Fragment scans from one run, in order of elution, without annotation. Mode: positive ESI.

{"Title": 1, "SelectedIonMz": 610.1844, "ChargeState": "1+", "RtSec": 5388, "peakList": [[355.070,100.0],[285.010,28.8],[221.084,27.9],[299.062,18.2],[149.045,16.1],[281.051,15.4],[239.095,12.9],[283.263,12.0],[400.985,11.5],[415.036,8.5],[418.995,6.0],[266.998,4.9],[344.977,4.7],[100.112,3.8],[167.055,3.2],[225.042,2.4],[255.232,2.1],[311.295,2.0],[489.052,1.9],[326.966,1.7],[147.065,1.5],[373.082,1.3],[268.979,1.2],[359.027,1.1],[339.042,1.0]]}

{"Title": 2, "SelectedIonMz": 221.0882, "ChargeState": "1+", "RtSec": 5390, "peakList": [[118.984,100.0],[221.088,67.4],[161.031,48.3],[179.041,18.8],[104.968,11.3],[116.968,9.2],[132.999,5.6],[102.953,5.4],[90.952,3.1],[136.994,2.1],[160.927,1.9],[177.048,1.0],[179.106,1.0]]}

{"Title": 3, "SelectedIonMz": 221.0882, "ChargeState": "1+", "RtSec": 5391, "peakList": [[203.114,100.0],[161.080,39.2],[163.092,17.2],[175.134,16.9],[165.047,16.5],[193.144,14.5],[177.175,12.3],[179.084,10.6],[147.051,9.5],[179.966,6.9],[137.038,6.8],[151.172,6.4],[133.150,3.7],[204.027,3.7],[135.073,3.6],[185.159,3.5],[107.115,3.2],[178.059,3.0],[95.102,2.8],[191.141,2.8],[162.048,2.5],[97.102,2.0],[123.001,2.0],[119.041,1.7],[139.111,1.5],[188.054,1.1]]}

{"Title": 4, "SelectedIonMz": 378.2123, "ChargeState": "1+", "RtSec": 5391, "peakList": [[97.064,100.0],[360.287,94.0],[164.108,79.0],[123.081,74.2],[99.044,69.8],[113.059,49.8],[352.274,49.4],[109.101,46.5],[257.941,45.6],[99.083,40.1],[359.266,39.4],[192.013,39.0],[223.107,38.7],[321.086,36.9],[266.108,35.3],[370.079,35.1],[110.953,31.9]]}

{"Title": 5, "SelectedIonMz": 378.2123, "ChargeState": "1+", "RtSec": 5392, "peakList": [[360.284,100.0],[361.252,67.6],[318.193,40.2],[319.192,19.7],[320.096,18.7],[141.074,15.1],[359.257,13.9],[99.062,13.2],[342.279,12.6],[97.130,11.7],[113.095,11.6],[333.195,11.0],[343.170,10.9],[123.108,10.5],[115.077,9.9],[279.148,9.3],[336.238,9.2],[289.210,9.0],[265.161,8.2],[248.149,8.0],[291.210,7.8],[362.089,7.3],[196.108,6.5],[317.231,6.3],[363.288,6.3],[290.360,6.2],[171.042,6.2],[109.091,5.9],[301.187,5.8],[292.188,5.7],[351.224,5.6],[222.040,5.4],[334.326,5.3],[254.209,5.2],[321.060,5.2],[142.067,5.2]]}

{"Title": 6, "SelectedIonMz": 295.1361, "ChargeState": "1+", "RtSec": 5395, "peakList": [[237.026,100.0],[277.151,81.0],[235.079,16.8],[278.158,8.0],[207.217,7.4],[249.167,7.3],[259.144,7.0],[253.162,6.2],[149.018,5.8],[123.010,5.8],[137.121,5.5],[183.181,4.8],[237.962,4.7],[177.151,4.6],[179.140,4.4],[221.200,4.0],[239.105,3.9],[263.152,3.6],[209.107,3.6],[109.133,3.3],[197.219,3.1],[191.196,3.1],[159.139,3.1],[169.096,2.9],[165.096,2.9],[193.129,2.7],[267.294,2.7],[175.089,2.6],[157.083,2.6],[138.993,2.4],[181.090,2.3],[217.158,2.2],[153.194,2.1],[141.081,2.0],[235.877,2.0],[97.072,2.0]]}

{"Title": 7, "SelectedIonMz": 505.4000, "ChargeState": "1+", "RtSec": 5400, "peakList": [[487.383,100.0],[447.183,37.0],[445.455,30.5],[488.423,22.8],[417.368,17.3],[446.535,14.4],[281.140,13.4],[429.162,12.2],[255.271,11.7],[496.850,10.7],[375.396,9.7],[311.259,9.5],[469.489,8.6],[347.252,8.0],[139.035,7.8],[391.419,7.5],[433.400,7.5],[283.167,7.3],[462.050,7.3],[387.367,6.8],[269.190,6.7],[271.169,6.7],[457.394,6.6],[306.270,6.2],[183.039,6.0],[443.531,6.0],[332.281,5.9],[377.345,5.9],[343.184,5.8],[393.252,5.4],[418.432,5.3],[123.040,5.2],[444.396,5.1],[345.221,5.0],[459.476,4.9],[137.040,4.7]]}

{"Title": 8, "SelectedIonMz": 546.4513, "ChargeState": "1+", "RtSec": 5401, "peakList": [[447.281,100.0],[529.461,26.1],[528.421,18.6],[488.243,3.8],[486.313,3.7],[461.303,3.7],[487.210,2.7],[489.307,2.4],[511.287,2.4],[527.422,2.1],[448.476,1.9],[502.450,1.8],[510.175,1.8],[426.167,1.7],[225.125,1.5],[483.327,1.4],[432.379,1.3],[377.377,1.3],[458.377,1.3],[356.293,1.2],[459.335,1.2],[490.508,1.2],[335.256,1.2],[393.296,1.2],[429.371,1.2],[284.136,1.1],[237.132,1.1],[365.145,1.1],[385.278,1.1],[441.187,1.0],[443.208,1.0]]}

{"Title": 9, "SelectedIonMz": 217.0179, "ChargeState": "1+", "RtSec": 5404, "peakList": [[199.052,100.0],[157.124,78.6],[154.973,77.9],[173.052,67.0],[158.035,57.1],[175.964,53.1],[175.190,47.3],[161.155,26.3],[200.187,16.9],[189.097,16.6],[185.092,16.6],[147.098,13.9],[111.089,13.8],[183.112,12.7],[115.067,11.0],[133.070,11.0],[143.091,9.7],[174.012,9.4],[158.895,9.4],[135.106,9.3],[121.154,7.1],[171.200,5.7],[125.031,4.5],[145.171,4.4],[114.111,4.4],[140.085,3.5],[99.132,2.3],[144.165,2.0],[167.971,1.5],[73.101,1.3],[69.057,1.1]]}

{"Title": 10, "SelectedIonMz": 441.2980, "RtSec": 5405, "peakList": [[441.303,100.0],[423.280,25.5],[381.173,13.6],[424.278,10.1],[311.115,9.6],[309.147,8.3],[269.186,8.2],[283.159,8.0],[367.115,7.6],[253.157,6.1],[353.180,5.8],[251.226,5.4],[315.137,5.1],[383.241,5.0],[405.276,4.3],[123.076,3.9],[382.263,3.8],[237.091,3.8],[295.215,3.4],[325.245,3.4],[259.113,3.3],[239.210,3.1],[293.207,2.9],[181.220,2.8],[205.140,2.8],[137.081,2.5],[323.266,2.5],[221.146,2.4],[301.257,2.4],[216.978,2.3],[287.244,2.2],[422.262,2.2],[179.005,2.2],[337.227,2.1],[267.135,2.1],[193.039,2.1]]}

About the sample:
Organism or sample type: Mus musculus
Instrument: LTQ Orbitrap Velos Pro
Run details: material: lung; time: 1 days; method: lipidomics LC-MS/MS positive mode, LTQ Orbitrap Velos Pro
Study: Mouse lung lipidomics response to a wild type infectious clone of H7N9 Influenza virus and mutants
